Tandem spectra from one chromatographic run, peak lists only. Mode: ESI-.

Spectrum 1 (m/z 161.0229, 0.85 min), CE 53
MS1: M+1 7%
mass/charge Int.
64.5750 59
70.3643 67
72.6425 55
74.0118 100
75.2405 58
83.3936 56
91.9768 71
129.4416 73
136.1012 64
150.2096 70

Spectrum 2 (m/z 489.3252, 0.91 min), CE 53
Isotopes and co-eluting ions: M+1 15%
mass/charge Int.
55.0189 28
79.9577 52
88.1068 34
96.9613 100
340.2151 40
423.4820 40
471.2652 40

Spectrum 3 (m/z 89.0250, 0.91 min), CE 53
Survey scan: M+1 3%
mass/charge Int.
66.9171 2
71.0138 3
89.0251 100

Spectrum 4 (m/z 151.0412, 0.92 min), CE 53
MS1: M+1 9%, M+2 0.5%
mass/charge Int.
92.0277 12
93.0309 36
95.0149 26
96.0182 28
108.0229 14
109.0264 41
136.0177 16
137.0212 100

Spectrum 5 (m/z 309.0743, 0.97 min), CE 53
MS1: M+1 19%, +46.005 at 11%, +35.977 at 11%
mass/charge Int.
79.9580 21
86.0985 13
91.9743 68
96.9612 100
161.0234 32
257.0457 15

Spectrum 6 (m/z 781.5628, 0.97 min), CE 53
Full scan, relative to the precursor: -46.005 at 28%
mass/charge Int.
63.9709 72
83.8716 74
210.9203 100
261.7644 99
590.1012 96

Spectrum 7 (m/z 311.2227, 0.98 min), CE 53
mass/charge Int.
79.9576 42
93.0355 1
119.0516 63
133.0672 9
170.0050 3
183.0130 100
184.0206 5
195.0130 2
197.0284 15
198.0367 2
211.0438 1
216.0096 2
225.0600 1
230.0261 1
249.2226 7
293.2130 2
311.2216 19

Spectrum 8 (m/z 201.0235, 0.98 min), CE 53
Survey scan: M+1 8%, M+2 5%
mass/charge Int.
79.9577 4
81.9536 32
82.9612 2
106.0436 28
108.0229 2
121.0673 100
122.0705 1
123.0733 9

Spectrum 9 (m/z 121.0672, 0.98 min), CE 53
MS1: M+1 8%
mass/charge Int.
73.0083 3
106.0439 26
108.0232 6
121.0673 100

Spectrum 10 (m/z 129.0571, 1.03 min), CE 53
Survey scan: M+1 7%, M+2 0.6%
mass/charge Int.
54.9779 3
85.0303 6
85.0466 4
114.0614 4
129.0571 100

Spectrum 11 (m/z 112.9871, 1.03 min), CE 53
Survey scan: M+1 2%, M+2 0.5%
mass/charge Int.
68.9958 100
112.9871 4

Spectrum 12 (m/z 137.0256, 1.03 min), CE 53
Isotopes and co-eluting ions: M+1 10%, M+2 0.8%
mass/charge Int.
65.0397 7
93.0354 100
137.0256 16

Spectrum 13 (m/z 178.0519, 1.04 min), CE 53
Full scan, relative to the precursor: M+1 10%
mass/charge Int.
74.9617 3
91.9734 3
132.0468 4
134.0625 92
139.0373 3
178.0518 100

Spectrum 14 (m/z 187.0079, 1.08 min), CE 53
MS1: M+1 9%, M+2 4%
mass/charge Int.
53.9258 3
56.9266 3
63.9587 4
66.0101 4
79.9578 26
91.9762 8
107.0514 100
125.0991 4
187.0081 21

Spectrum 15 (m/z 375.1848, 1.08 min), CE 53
mass/charge Int.
53.1822 27
56.4937 34
58.1470 25
60.9843 29
79.9577 100
88.1036 30
119.1859 36
209.2981 35

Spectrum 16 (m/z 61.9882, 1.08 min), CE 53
mass/charge Int.
61.9883 100

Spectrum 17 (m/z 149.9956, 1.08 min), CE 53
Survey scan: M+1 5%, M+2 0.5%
mass/charge Int.
55.0719 10
55.3694 10
65.6906 12
82.7516 12
106.0060 52
106.1749 14
138.5412 12
149.9957 100

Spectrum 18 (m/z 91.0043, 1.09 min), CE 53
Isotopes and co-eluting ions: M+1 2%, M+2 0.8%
mass/charge Int.
52.1853 84
55.9836 88
63.5923 86
82.6237 100
88.8359 89

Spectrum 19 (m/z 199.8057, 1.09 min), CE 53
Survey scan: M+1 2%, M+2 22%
mass/charge Int.
72.3746 49
90.4490 34
150.4781 40
162.8404 100
164.8374 88

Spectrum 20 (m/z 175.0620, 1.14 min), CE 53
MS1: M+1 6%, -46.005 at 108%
mass/charge Int.
59.5249 32
61.4458 31
66.9379 37
70.6926 32
71.5284 35
73.6155 38
90.7018 35
115.0414 100
117.0860 32
136.3245 37

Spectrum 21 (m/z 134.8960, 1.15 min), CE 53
mass/charge Int.
50.8442 7
65.6323 7
65.6751 7
73.7184 8
98.4996 8
99.9269 45
112.7190 7
134.8959 100

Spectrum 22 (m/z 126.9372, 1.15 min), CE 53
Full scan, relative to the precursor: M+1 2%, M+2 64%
mass/charge Int.
76.0926 20
82.9465 26
91.9755 100

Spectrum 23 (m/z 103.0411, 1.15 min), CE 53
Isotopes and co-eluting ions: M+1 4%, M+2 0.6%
mass/charge Int.
56.0269 32
59.0136 100
73.0297 36
103.0416 46

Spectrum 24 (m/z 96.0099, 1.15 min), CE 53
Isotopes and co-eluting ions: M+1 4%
mass/charge Int.
50.0033 43
51.9974 11
64.0807 12
68.0141 100
68.9713 13
96.0100 34

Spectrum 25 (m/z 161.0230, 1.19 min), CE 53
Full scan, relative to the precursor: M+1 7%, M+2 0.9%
mass/charge Int.
50.0882 8
71.4453 9
73.0083 14
97.4933 9
121.0108 12
125.1862 10
161.0232 100

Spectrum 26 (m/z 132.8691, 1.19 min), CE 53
mass/charge Int.
73.0199 25
91.9243 29
103.0554 28
124.9997 27
132.8694 100

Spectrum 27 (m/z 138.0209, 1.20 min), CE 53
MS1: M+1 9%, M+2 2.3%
mass/charge Int.
74.9990 12
85.8633 12
91.9752 13
108.0231 71
138.0208 100

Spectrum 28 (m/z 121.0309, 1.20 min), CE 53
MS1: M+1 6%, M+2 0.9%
mass/charge Int.
54.6499 4
59.3580 4
66.3159 5
67.6362 5
75.3441 5
92.5450 6
95.0145 5
108.0234 6
108.7192 5
121.0309 100

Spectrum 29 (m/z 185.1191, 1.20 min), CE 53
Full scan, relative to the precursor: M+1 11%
mass/charge Int.
50.8019 13
58.4041 11
59.0137 100
60.1809 14
66.3841 14
80.2773 14
85.3628 13
91.9727 18
131.1814 15
138.4195 16

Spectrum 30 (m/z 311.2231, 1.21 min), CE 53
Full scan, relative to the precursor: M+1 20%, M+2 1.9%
mass/charge Int.
58.9657 59
68.9822 53
78.0355 66
84.0854 62
91.9740 100
108.8715 60
250.2293 81
251.0513 69

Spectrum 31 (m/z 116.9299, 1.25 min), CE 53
mass/charge Int.
72.2361 13
82.8559 12
99.9268 91
116.9300 100

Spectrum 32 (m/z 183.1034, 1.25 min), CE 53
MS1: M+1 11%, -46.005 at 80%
mass/charge Int.
59.0137 76
62.0816 55
69.9877 62
91.9743 81
116.9852 68
120.9908 65
139.1142 88
166.0245 73
174.2158 69
183.1040 100

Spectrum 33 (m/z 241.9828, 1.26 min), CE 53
mass/charge Int.
68.0027 2
73.0085 8
93.0151 3
121.0107 17
141.0172 8
161.0232 100
163.0289 8
176.8004 2
199.1135 5

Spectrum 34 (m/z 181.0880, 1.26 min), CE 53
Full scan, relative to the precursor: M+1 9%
mass/charge Int.
52.0248 2
69.0346 3
137.0984 100
144.1780 3
164.1453 3
181.0879 16

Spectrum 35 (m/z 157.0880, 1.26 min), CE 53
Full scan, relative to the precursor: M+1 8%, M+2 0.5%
mass/charge Int.
59.0137 100
91.9743 17
99.1023 8
115.0778 22

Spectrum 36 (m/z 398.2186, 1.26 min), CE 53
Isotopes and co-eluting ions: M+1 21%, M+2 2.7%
mass/charge Int.
58.9604 57
61.9881 100
224.7558 67

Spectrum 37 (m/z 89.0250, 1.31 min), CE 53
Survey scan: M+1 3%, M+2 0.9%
mass/charge Int.
56.3304 3
67.2034 3
89.0251 100

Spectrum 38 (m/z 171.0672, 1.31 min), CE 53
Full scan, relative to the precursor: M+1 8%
mass/charge Int.
56.9284 44
91.9739 99
91.9792 48
127.0779 73
168.7955 48
171.0677 100

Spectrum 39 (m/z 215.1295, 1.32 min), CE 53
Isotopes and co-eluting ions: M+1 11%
mass/charge Int.
78.9191 100
150.1550 17
153.1297 35
158.1585 18
159.9592 20
186.9429 22
197.1190 31
215.1297 68

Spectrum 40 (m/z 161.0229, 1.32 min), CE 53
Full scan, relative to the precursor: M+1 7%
mass/charge Int.
70.5064 97
71.3612 83
75.5993 100

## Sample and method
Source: Rattus norvegicus
Acquired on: Thermo Q Exactive Orbitrap
Sample: treatment: fluoxetine; time: 3 weeks treatment; material: serum; dose: 15 mg/kg/day; health: control (group housed); chromatography: HILIC; SeQuant ZIC-HILIC (150 x 2.1mm,5um)
Title: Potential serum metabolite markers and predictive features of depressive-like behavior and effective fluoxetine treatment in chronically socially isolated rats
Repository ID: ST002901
